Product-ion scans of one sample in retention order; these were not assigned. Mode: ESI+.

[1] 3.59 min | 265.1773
[103.9743|5 107.0871|4 120.0115|5 169.1268|5 192.0617|5 192.9136|11 202.8983|24 207.1355|55 208.1405|7 210.9231|9 220.9057|100 238.9191|11 243.9240|7 265.1808|65]

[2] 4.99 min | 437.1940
[86.0973|4 136.1222|3 184.0731|18 273.3318|2 303.1219|3 437.1935|100]

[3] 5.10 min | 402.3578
[57.0703|5 67.0542|2 71.0858|3 81.0698|2 85.1009|2 86.0965|6 95.0857|3 109.1012|2 124.9997|2 184.0734|39 185.0774|4 250.2525|3 264.2679|16 265.2710|3 283.2624|100 284.2657|25 285.2690|2 402.3576|26]

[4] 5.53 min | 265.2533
[55.0546|32 57.0703|35 67.0551|32 69.0700|72 71.0863|27 79.0548|11 81.0700|75 83.0856|85 85.0284|35 93.0706|23 95.0854|96 97.1011|59 98.9841|52 107.0866|23 109.1012|65 111.1178|22 121.1013|43 123.1169|34 135.1167|41 149.1345|26 247.2451|31 265.2560|100]

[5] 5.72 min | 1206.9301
[57.0707|5 71.0860|5 86.0964|77 146.9817|84 184.0731|100 750.8083|6 892.0587|6 1200.0837|6]

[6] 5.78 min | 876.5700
[57.0705|2 60.0815|2 67.0546|3 69.0703|3 71.0734|1 71.0863|3 81.0704|1 83.0862|1 86.0963|26 91.9231|1 95.0863|4 97.1020|2 121.1019|1 124.9998|6 133.1024|1 146.9816|41 184.0732|100 185.0796|4 268.0051|1 284.0016|2 625.5237|2 808.6000|2]

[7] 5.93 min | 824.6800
[60.0814|2 86.0964|24 87.1002|2 124.9998|4 146.9817|17 162.9579|2 184.0500|3 184.0732|100 185.0769|9 186.0791|1 640.6096|3 641.6050|1 765.6125|2]

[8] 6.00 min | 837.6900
[60.0816|2 71.0734|1 86.0963|24 87.0999|3 124.9999|3 146.9817|18 184.0733|100 185.0771|6 654.6151|4 655.6269|1 778.6262|2 779.6201|1]

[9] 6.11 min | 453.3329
[54.0275|2 73.0289|2 93.9143|2 179.1437|2 182.8485|2 187.0364|100 188.0427|10 190.7881|2 352.8383|2 453.3321|29]

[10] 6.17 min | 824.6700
[71.0732|1 86.0963|24 87.1003|1 125.0013|5 146.9816|20 162.9570|3 184.0504|3 184.0732|100 185.0764|9 640.6144|1 641.6161|1 765.6060|1]

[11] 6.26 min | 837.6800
[60.0816|2 67.0550|1 73.0291|1 86.0963|30 87.1004|3 124.9997|5 146.9817|23 184.0505|3 184.0732|100 185.0773|6 654.6204|5 655.6322|3 778.6148|1 779.6270|1]

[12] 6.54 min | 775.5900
[57.0705|2 60.0540|1 86.0964|16 104.1075|1 125.0004|3 146.9814|10 184.0733|100 185.0773|13 186.0779|2 207.9764|1 213.8330|1 226.7426|1 228.7511|1 242.2505|1 252.0133|1 270.1368|1 492.3800|2]

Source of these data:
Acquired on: Q Exactive
Sample: method: C18 RP-UHPLC, positive mode, Q Exactive; run type: blank
Dataset: ONR HumanStudy
MassIVE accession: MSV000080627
